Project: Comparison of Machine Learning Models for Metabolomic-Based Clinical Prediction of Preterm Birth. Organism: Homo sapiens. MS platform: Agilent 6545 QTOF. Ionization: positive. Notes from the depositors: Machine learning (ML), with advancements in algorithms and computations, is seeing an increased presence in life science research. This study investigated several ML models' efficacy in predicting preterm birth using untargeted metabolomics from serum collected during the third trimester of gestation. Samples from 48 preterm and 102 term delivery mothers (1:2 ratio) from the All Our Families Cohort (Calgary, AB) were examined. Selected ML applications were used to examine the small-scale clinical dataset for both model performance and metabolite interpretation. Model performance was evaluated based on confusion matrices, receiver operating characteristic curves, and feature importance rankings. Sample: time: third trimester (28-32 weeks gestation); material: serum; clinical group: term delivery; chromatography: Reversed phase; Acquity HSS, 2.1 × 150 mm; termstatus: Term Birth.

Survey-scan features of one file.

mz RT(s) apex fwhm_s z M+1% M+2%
170.117 76 7.2e2 6 - - -
234.169 76 6.6e2 5 - - -
225.159 76 6.0e2 7 - - -
227.139 76 5.6e2 4 - - -
212.128 76 5.5e2 5 - - -
242.102 76 5.4e2 4 - - -
305.119 76 5.1e2 8 - - -
124.508 76 4.9e2 7 - - -
287.195 76 4.8e2 7 - - -
258.132 76 4.7e2 8 - - -
269.185 76 2.0e3 4 - - -
162.017 76 1.4e3 9 - - -
154.085 76 9.9e2 7 - - -
196.096 76 9.5e2 8 - - -
204.126 76 6.8e2 5 - - -
98.059 76 5.7e2 5 - - -
157.097 76 5.2e2 5 - - -
316.135 76 8.8e2 5 - - -
214.069 76 8.6e2 8 - - -
176.549 76 7.5e2 6 - - -
242.138 76 5.6e2 5 - - -
221.121 76 5.2e2 5 - - -
338.999 76 4.9e2 7 - - -
143.117 77 2.6e3 7 - - -
233.099 77 8.3e2 8 - - -
119.036 77 7.7e2 7 - - -
209.089 77 7.3e2 7 - - -
226.068 77 5.4e2 9 - - -
159.063 77 2.0e3 7 - - -
243.083 77 8.7e2 9 - - -
170.012 77 8.4e2 8 - - -
327.190 77 7.8e2 6 - - -
172.041 77 5.5e2 7 - - -
165.013 77 5.1e2 6 - - -
140.040 77 2.0e3 7 - - -
213.036 77 5.1e2 5 - - -
221.033 78 3.2e3 8 - - -
126.053 78 7.0e2 9 - - -
174.081 78 5.6e2 15 - - -
110.975 78 5.5e2 8 - - -
94.018 78 8.7e2 8 - - -
244.994 78 3.0e3 11 - - -
193.974 78 7.7e2 12 - - -
111.020 78 6.2e2 9 - - -
204.123 79 5.3e2 4 - - -
224.127 79 1.4e3 6 - - -
357.007 79 8.8e2 5 - - -
235.000 79 6.7e2 12 - - -
240.084 79 1.3e3 8 - - -
175.048 79 7.6e2 8 - - -
176.029 80 6.8e2 9 - - -
260.966 80 5.1e2 13 - - -
337.041 80 2.1e3 11 - - -
174.018 80 8.2e2 4 - - -
240.122 80 6.4e2 7 - - -
199.058 81 1.9e3 9 - - -
228.084 81 9.6e2 8 - - -
156.036 81 4.7e2 16 - - -
217.104 82 9.5e2 15 - - -
112.530 82 1.9e3 13 - - -
259.025 82 8.4e2 13 - - -
117.055 83 1.1e3 6 - - -
211.069 83 9.5e2 6 - - -
215.068 83 9.0e2 6 - - -
238.013 83 7.6e2 13 - - -
104.040 83 5.9e2 14 - - -
215.052 83 1.9e3 11 - - -
215.089 83 9.5e2 13 - - -
188.000 83 1.2e3 14 - - -
94.504 83 1.1e3 12 - - -
85.498 83 6.5e2 12 - - -
114.025 83 5.8e2 14 - - -
154.123 84 6.4e2 12 - - -
66.005 84 2.1e3 40 - - -
72.937 84 1.5e3 76 - - -
131.930 84 5.1e2 37 - - -
86.518 84 3.3e3 52 - - -
269.054 84 3.0e3 22 - - -
219.018 84 7.4e2 8 - - -
118.123 84 6.4e2 10 - - -
112.112 85 5.3e2 13 - - -
192.980 85 2.5e3 26 - - -
161.029 85 5.5e2 39 - - -
88.932 85 8.4e2 68 - - -
286.043 86 1.3e3 9 - - -
90.091 86 6.8e2 14 - - -
139.979 86 5.0e2 11 - - -
137.019 87 8.1e2 54 - - -
191.972 87 6.4e2 25 - - -
249.027 88 1.0e3 5 - - -
162.998 88 5.8e2 6 - - -
163.018 88 5.3e2 28 - - -
171.026 89 6.1e2 8 - - -
320.157 90 1.7e3 14 - - -
176.029 90 7.8e2 6 - - -
262.096 90 8.6e2 7 - - -
154.084 91 1.4e3 5 - - -
176.065 91 2.6e3 5 - - -
235.049 91 1.1e3 5 - - -
190.107 91 8.8e2 6 - - -
250.104 91 5.2e2 6 - - -
327.095 92 9.0e2 6 - - -
163.048 92 1.1e3 6 - - -
191.023 92 7.2e2 5 - - -
170.012 93 5.7e2 6 - - -
152.032 93 5.0e2 7 - - -
100.076 93 4.8e2 14 - - -
109.076 94 1.9e3 5 - - -
86.060 94 1.4e3 5 - - -
262.060 94 5.6e2 6 - - -
260.112 95 8.3e2 5 - - -
198.989 95 6.8e2 14 - - -
98.060 95 1.0e3 9 - - -
251.136 95 6.8e2 8 - - -
138.053 96 3.2e3 5 - - -
182.080 97 9.8e2 10 - - -
152.071 98 2.0e3 6 - - -
225.123 98 8.8e2 8 - - -
174.052 98 6.4e2 5 - - -
114.025 98 5.4e2 3 - - -
178.010 98 5.4e2 36 - - -
193.997 99 2.1e3 71 - - -
150.052 99 2.6e3 10 - - -
289.089 99 1.1e3 5 - - -
90.976 99 5.1e2 12 - - -
247.105 100 6.5e2 11 - - -
251.021 100 5.2e2 4 - - -
88.075 101 9.2e2 5 - - -
204.123 101 6.4e2 7 - - -
200.128 101 4.8e2 6 - - -
323.064 102 6.0e2 6 - - -
182.985 103 1.3e3 97 - - -
162.036 103 1.2e3 5 - - -
237.035 103 8.9e2 6 - - -
116.013 103 6.3e2 7 - - -
146.118 103 6.1e2 5 - - -
96.044 103 5.6e2 5 - - -
175.059 103 1.7e3 5 - - -
165.063 103 6.4e2 7 - - -
183.063 103 5.0e2 9 - - -
168.063 104 3.4e3 6 - - -
198.149 104 1.6e3 5 - - -
97.968 104 9.2e2 86 - - -
102.001 104 6.8e2 4 - - -
166.047 104 5.3e2 6 - - -
179.079 105 8.4e2 9 - - -
133.052 106 1.1e3 5 - - -
109.023 106 7.7e2 6 - - -
56.965 106 5.5e2 6 - - -
275.046 106 6.1e2 3 - - -
314.120 106 6.0e2 7 - - -
284.111 106 5.3e2 15 - - -
210.989 106 4.9e2 7 - - -
115.075 107 9.5e2 5 - - -
97.991 107 8.6e2 5 - - -
327.095 107 8.4e2 6 - - -
361.076 107 8.2e2 3 - - -
184.028 107 7.8e2 5 - - -
69.033 107 7.2e2 5 - - -
190.046 107 6.9e2 6 - - -
247.048 107 6.3e2 3 - - -
219.053 107 5.3e2 5 - - -
181.989 107 5.2e2 6 - - -
281.053 107 4.8e2 4 - - -
124.991 107 3.0e3 5 - - -
131.002 107 2.7e3 9 - - -
169.058 107 1.0e3 7 - - -
269.030 107 6.8e2 3 - - -
217.038 107 6.7e2 5 - - -
320.025 107 5.9e2 4 - - -
132.044 107 5.6e2 6 - - -
166.018 107 8.6e2 5 - - -
303.036 107 6.2e2 7 - - -
69.515 107 4.8e2 3 - - -
95.026 108 2.1e3 6 - - -
275.109 108 9.0e2 10 - - -
261.094 108 6.7e2 6 - - -
201.074 108 1.4e3 7 - - -
293.090 108 9.1e2 5 - - -
141.049 108 6.4e2 5 - - -
252.039 108 5.8e2 5 - - -
151.096 108 1.6e3 6 - - -
153.066 110 1.4e3 6 - - -
255.084 110 1.3e3 8 - - -
103.087 110 9.2e2 6 - - -
125.069 111 9.9e2 6 - - -
147.053 111 4.6e2 7 - - -
293.146 112 1.2e3 7 1 24 -
259.078 112 1.1e3 5 - - -
223.105 112 2.6e3 6 - - -
187.058 112 1.3e3 7 - - -
227.052 112 5.0e2 8 - - -
269.185 113 1.7e3 6 1 20 -
157.047 113 1.1e3 5 - - -
189.124 113 5.2e2 5 - - -
137.998 113 4.9e2 5 - - -
90.091 114 9.4e2 10 - - -
196.095 114 2.4e3 6 - - -
210.074 114 1.6e3 7 - - -
116.017 114 8.3e2 5 - - -
217.154 115 2.1e3 13 - - -
246.206 115 6.5e2 8 - - -
171.020 115 2.6e3 5 - - -
145.035 115 6.8e2 98 - - -
138.052 116 5.8e2 6 - - -
231.017 116 1.0e3 6 - - -
184.095 116 5.3e2 12 - - -
181.058 117 1.2e3 5 - - -
166.039 117 9.7e2 4 - - -
166.018 117 4.7e2 6 - - -
139.033 117 3.1e3 6 - - -
113.523 117 2.3e3 6 - - -
273.094 117 1.0e3 10 - - -
217.038 117 8.7e2 6 - - -
100.076 117 1.1e3 12 - - -
359.067 117 5.4e2 3 - - -
151.036 117 4.9e2 8 - - -
219.018 117 4.9e2 6 - - -
226.038 117 4.8e2 5 - - -
277.058 118 1.1e3 6 - - -
93.010 118 9.4e2 5 - - -
418.192 118 7.8e2 6 - - -
290.092 118 7.1e2 6 - - -
189.013 118 3.0e3 9 - - -
204.123 118 1.2e3 7 - - -
185.012 119 5.4e2 7 - - -
182.079 119 8.7e2 8 - - -
261.059 119 5.2e2 6 - - -
239.175 119 5.4e2 9 - - -
239.077 120 1.4e3 6 - - -
234.133 120 1.4e3 13 - - -
253.118 120 5.7e2 6 - - -
183.063 121 1.0e3 5 - - -
195.063 121 6.3e2 6 - - -
88.076 122 9.2e2 8 - - -
321.141 122 5.7e2 7 - - -
262.128 123 8.7e2 9 - - -
170.154 123 1.3e3 6 - - -
159.065 123 4.8e2 6 - - -
144.048 125 2.0e3 5 - - -
122.097 126 1.8e3 9 - - -
104.008 126 7.5e2 103 - - -
281.090 126 4.8e2 4 - - -
118.047 126 5.7e2 4 - - -
189.043 127 1.6e3 5 - - -
164.069 127 7.0e2 5 - - -
81.010 127 5.3e2 4 - - -
127.073 127 1.4e3 6 - - -
156.027 128 8.1e2 5 - - -
215.089 128 8.9e2 15 - - -
156.063 129 7.4e2 5 - - -
227.052 130 1.1e3 5 - - -
90.008 130 7.2e2 45 - - -
162.091 130 9.5e2 7 - - -
163.034 130 5.6e2 5 - - -
124.076 131 5.9e2 6 - - -
132.053 131 5.8e2 6 - - -
101.060 131 9.6e2 5 - - -
231.084 131 3.2e3 7 1 10 -
210.074 131 6.5e2 8 - - -
243.083 131 5.0e2 9 - - -
99.044 132 1.7e3 5 - - -
98.518 132 9.5e2 6 - - -
166.047 132 8.9e2 11 - - -
320.095 132 8.4e2 9 - - -
186.074 132 7.0e2 5 - - -
155.001 133 2.5e3 6 - - -
124.028 133 1.8e3 5 - - -
212.000 133 5.2e2 6 - - -
139.036 133 2.2e3 7 - - -
247.049 133 1.5e3 4 - - -
168.065 134 7.6e2 7 - - -
240.084 134 6.3e2 9 - - -
228.066 134 6.3e2 6 - - -
157.047 134 1.1e3 6 - - -
193.045 135 5.0e2 5 - - -
204.123 136 5.9e2 8 - - -
213.073 136 3.1e3 8 - - -
247.128 137 7.8e2 7 - - -
113.060 137 5.0e2 6 - - -
156.009 137 4.8e2 4 - - -
216.196 137 5.9e2 7 - - -
91.505 137 5.4e2 80 - - -
237.110 140 1.2e3 7 - - -
156.063 140 1.1e3 6 - - -
122.964 142 1.0e3 120 - - -
228.969 142 7.2e2 29 - - -
155.068 142 6.7e2 7 - - -
149.021 142 5.4e2 8 - - -
160.097 142 6.2e2 5 - - -
169.047 142 2.2e3 9 - - -
164.920 143 7.7e2 50 - - -
164.032 144 1.1e3 5 - - -
305.084 144 4.8e2 9 - - -
229.104 144 7.6e2 10 - - -
239.138 144 7.0e2 8 - - -
275.109 145 7.5e2 8 - - -
158.087 145 5.0e2 5 - - -
177.948 145 4.9e2 44 - - -
111.092 146 2.0e3 4 - - -
224.089 146 8.8e2 7 - - -
157.096 146 3.3e3 5 - - -
152.068 146 1.5e3 6 - - -
195.082 147 2.2e3 20 - - -
136.076 147 9.4e2 5 - - -
202.144 147 1.0e3 6 - - -
141.052 147 5.7e2 6 - - -
192.065 147 4.9e2 7 - - -
209.092 147 2.4e3 6 1 12 -
163.034 147 2.3e3 5 - - -
215.052 147 1.5e3 11 - - -
234.133 148 2.9e3 8 1 10 -
227.186 148 1.5e3 7 - - -
201.074 148 1.8e3 6 - - -
142.939 148 6.5e2 43 - - -
216.123 148 5.2e2 5 - - -
168.063 149 8.8e2 6 - - -
211.107 149 4.9e2 6 - - -
243.083 150 1.5e3 9 - - -
282.119 151 1.0e3 6 - - -
226.105 151 5.8e2 9 - - -
471.230 151 4.9e2 3 - - -
106.004 151 4.8e2 190 - - -
172.096 151 9.7e2 5 - - -
225.123 152 1.4e3 9 - - -
185.078 152 3.3e3 10 - - -
105.070 152 1.0e3 6 - - -
119.072 152 6.5e2 6 - - -
210.050 152 2.2e3 6 - - -
91.054 152 2.0e3 6 - - -
328.138 152 9.7e2 15 - - -
250.038 152 9.3e2 6 - - -
102.046 152 8.6e2 7 - - -
296.079 152 5.4e2 6 - - -
77.039 153 1.7e3 6 - - -
283.165 153 6.7e2 10 - - -
191.079 153 6.2e2 6 - - -
93.070 153 1.2e3 6 - - -
118.065 153 5.1e2 7 - - -
175.107 154 1.3e3 6 - - -
221.090 155 5.4e2 12 - - -
98.060 155 4.8e2 8 - - -
189.043 156 2.5e3 5 - - -
92.536 156 1.4e3 5 - - -
229.068 156 1.4e3 12 - - -
167.068 156 5.3e2 13 - - -
87.081 156 1.1e3 5 - - -
113.060 156 5.2e2 7 - - -
265.154 156 4.7e2 4 - - -
118.046 157 1.1e3 4 - - -
193.044 157 5.2e2 5 - - -
222.127 157 1.7e3 7 - - -
224.089 158 1.2e3 6 - - -
199.058 158 3.0e3 7 1 8 -
221.127 158 1.3e3 4 - - -
90.029 158 1.0e3 6 - - -
184.028 159 8.4e2 6 - - -
155.068 159 5.1e2 6 - - -
240.101 159 5.4e2 7 - - -
187.057 160 9.3e2 5 - - -
158.118 160 1.3e3 5 - - -
261.059 160 7.4e2 6 - - -
114.092 161 1.4e3 7 - - -
204.123 161 6.5e2 6 - - -
90.091 161 2.6e3 7 - - -
285.178 161 2.1e3 5 1 16 -
158.003 162 1.4e3 100 - - -
106.042 162 5.4e2 7 - - -
125.071 163 2.4e3 5 - - -
152.069 163 5.1e2 15 - - -
169.084 164 8.9e2 10 - - -
190.144 164 7.0e2 5 - - -
88.510 164 4.7e2 26 - - -
181.083 165 7.2e2 5 - - -
193.047 165 4.7e2 6 - - -
186.074 165 9.9e2 5 - - -
180.102 165 7.6e2 4 - - -
187.095 165 9.3e2 5 - - -
146.041 165 5.8e2 6 - - -
166.047 165 4.9e2 6 - - -
326.242 166 6.8e2 7 - - -
139.076 166 8.0e2 5 - - -
139.007 166 5.1e2 4 - - -
100.018 166 4.8e2 5 - - -
205.045 166 2.7e3 5 - - -
120.531 166 1.0e3 5 - - -
97.065 166 5.0e2 4 - - -
125.060 167 1.0e3 5 - - -
217.104 167 6.5e2 6 - - -
195.062 167 1.2e3 5 - - -
84.959 167 2.3e3 187 - - -
164.069 168 1.1e3 6 - - -
334.173 168 9.5e2 4 - - -
185.042 169 1.3e3 5 - - -
269.149 169 6.4e2 7 - - -
224.127 169 6.1e2 7 - - -
239.089 169 5.8e2 6 - - -
205.095 169 9.8e2 5 - - -
240.084 169 7.3e2 7 - - -
321.141 170 2.1e3 5 1 15 -
